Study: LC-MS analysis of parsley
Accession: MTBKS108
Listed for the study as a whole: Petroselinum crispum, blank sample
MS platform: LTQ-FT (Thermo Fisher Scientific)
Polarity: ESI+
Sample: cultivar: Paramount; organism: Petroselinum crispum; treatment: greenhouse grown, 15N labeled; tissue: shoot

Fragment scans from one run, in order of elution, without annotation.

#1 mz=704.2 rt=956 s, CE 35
minor (≤ 15 %) at m/z 201.0, 328.9, 238.9.
intermediate (15–50 %) at m/z 286.9, 450.8, 219.1, 521.0, 347.1, 364.5.
dominant (> 50 %) at m/z 365.1.

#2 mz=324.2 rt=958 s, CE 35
minor (≤ 15 %) at m/z 212.1.
dominant (> 50 %) at m/z 268.1.

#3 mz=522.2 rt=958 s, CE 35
minor (≤ 15 %) at m/z 486.7, 426.1, 417.8, 309.4.
intermediate (15–50 %) at m/z 504.2, 505.2, 324.3, 424.0.
dominant (> 50 %) at m/z 325.0, 342.6.

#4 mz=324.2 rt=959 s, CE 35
minor (≤ 15 %) at m/z 212.1.
dominant (> 50 %) at m/z 268.2.

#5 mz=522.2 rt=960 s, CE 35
minor (≤ 15 %) at m/z 425.8, 297.3, 424.1, 339.3, 340.7.
intermediate (15–50 %) at m/z 342.8, 505.1, 503.8, 486.6.
dominant (> 50 %) at m/z 324.9.

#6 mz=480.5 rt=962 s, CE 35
minor (≤ 15 %) at m/z 383.1.
intermediate (15–50 %) at m/z 271.0, 463.1, 192.7, 381.6, 187.2, 434.1, 345.7, 283.6.
dominant (> 50 %) at m/z 462.2.

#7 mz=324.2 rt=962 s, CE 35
minor (≤ 15 %) at m/z 212.0.
dominant (> 50 %) at m/z 268.1.

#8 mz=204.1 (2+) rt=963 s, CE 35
intermediate (15–50 %) at m/z 126.0, 113.9, 156.1, 138.0, 186.9, 143.9.
dominant (> 50 %) at m/z 168.0, 60.0, 186.1, 145.0.

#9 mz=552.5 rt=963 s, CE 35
intermediate (15–50 %) at m/z 361.1, 535.5, 439.3.
dominant (> 50 %) at m/z 485.5, 453.9, 285.0, 183.1, 493.0, 488.6, 360.0.

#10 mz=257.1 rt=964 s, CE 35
minor (≤ 15 %) at m/z 239.2.
dominant (> 50 %) at m/z 124.9.

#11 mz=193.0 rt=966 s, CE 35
minor (≤ 15 %) at m/z 174.4, 165.1, 128.9, 164.4, 87.0, 163.1, 138.9.
intermediate (15–50 %) at m/z 175.1, 156.9.
dominant (> 50 %) at m/z 146.8.

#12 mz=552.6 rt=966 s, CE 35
dominant (> 50 %) at m/z 345.8, 419.2, 493.3, 372.1, 507.8, 354.8, 404.9, 508.4, 535.0, 377.3.

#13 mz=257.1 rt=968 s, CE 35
minor (≤ 15 %) at m/z 239.0.
dominant (> 50 %) at m/z 124.9.

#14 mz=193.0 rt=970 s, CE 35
minor (≤ 15 %) at m/z 146.3, 128.9, 162.9, 139.0, 95.0, 148.9.
intermediate (15–50 %) at m/z 156.9, 164.9.
dominant (> 50 %) at m/z 146.9, 174.9.

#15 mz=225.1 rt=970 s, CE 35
minor (≤ 15 %) at m/z 197.1, 127.0, 208.1, 165.0, 151.1, 104.9, 189.2.
intermediate (15–50 %) at m/z 209.1, 179.0.
dominant (> 50 %) at m/z 207.1.

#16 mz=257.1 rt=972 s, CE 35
minor (≤ 15 %) at m/z 239.1.
dominant (> 50 %) at m/z 124.9.

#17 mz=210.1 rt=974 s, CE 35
minor (≤ 15 %) at m/z 175.0.
dominant (> 50 %) at m/z 192.8.

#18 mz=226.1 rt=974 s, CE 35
minor (≤ 15 %) at m/z 190.9, 162.8, 120.1, 180.0, 210.2, 198.0, 185.0.
dominant (> 50 %) at m/z 208.8, 208.1.

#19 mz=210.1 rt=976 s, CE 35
minor (≤ 15 %) at m/z 174.9.
dominant (> 50 %) at m/z 192.9.

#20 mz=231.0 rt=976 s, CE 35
minor (≤ 15 %) at m/z 70.9, 184.0, 125.0, 153.1, 167.9.
intermediate (15–50 %) at m/z 185.0, 170.9, 212.2.
dominant (> 50 %) at m/z 142.9, 213.1.

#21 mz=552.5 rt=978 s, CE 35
dominant (> 50 %) at m/z 417.8, 372.1, 498.0, 363.1, 446.3, 331.8, 325.1, 361.5, 516.3, 509.8.

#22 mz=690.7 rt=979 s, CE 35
dominant (> 50 %) at m/z 322.1, 348.0.

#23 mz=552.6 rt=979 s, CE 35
intermediate (15–50 %) at m/z 463.2, 370.2, 245.0, 275.2.
dominant (> 50 %) at m/z 418.2, 485.7, 454.1, 344.9, 405.9, 376.9.

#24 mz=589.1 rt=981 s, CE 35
minor (≤ 15 %) at m/z 390.9, 277.0, 336.9, 318.9, 570.8.
intermediate (15–50 %) at m/z 367.0, 396.9, 307.0.
dominant (> 50 %) at m/z 427.0, 409.1.

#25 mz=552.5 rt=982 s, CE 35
intermediate (15–50 %) at m/z 343.1, 370.7, 493.2.
dominant (> 50 %) at m/z 454.2, 536.3, 418.0, 370.1, 417.0, 314.9, 376.0.

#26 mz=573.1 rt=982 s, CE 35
minor (≤ 15 %) at m/z 306.9, 397.1, 350.9, 425.0.
intermediate (15–50 %) at m/z 290.9, 411.1, 393.1.
dominant (> 50 %) at m/z 555.1, 381.1, 439.0.

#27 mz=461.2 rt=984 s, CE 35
minor (≤ 15 %) at m/z 281.1, 370.2, 208.9.
intermediate (15–50 %) at m/z 269.0, 443.2, 298.7, 211.0, 190.9.
dominant (> 50 %) at m/z 193.1, 207.1.

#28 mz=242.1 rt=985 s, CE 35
minor (≤ 15 %) at m/z 182.9, 197.1, 189.0, 233.1, 144.0, 198.1.
intermediate (15–50 %) at m/z 224.9, 196.1, 206.8.
dominant (> 50 %) at m/z 223.9.

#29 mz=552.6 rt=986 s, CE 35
intermediate (15–50 %) at m/z 533.8, 535.3, 298.2, 372.1, 461.8.
dominant (> 50 %) at m/z 381.5, 361.1, 454.9, 418.0, 356.8.

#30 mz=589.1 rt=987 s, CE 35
minor (≤ 15 %) at m/z 391.0, 277.0, 336.7, 570.8, 349.0.
intermediate (15–50 %) at m/z 307.0, 397.0, 367.0.
dominant (> 50 %) at m/z 427.0, 409.0.
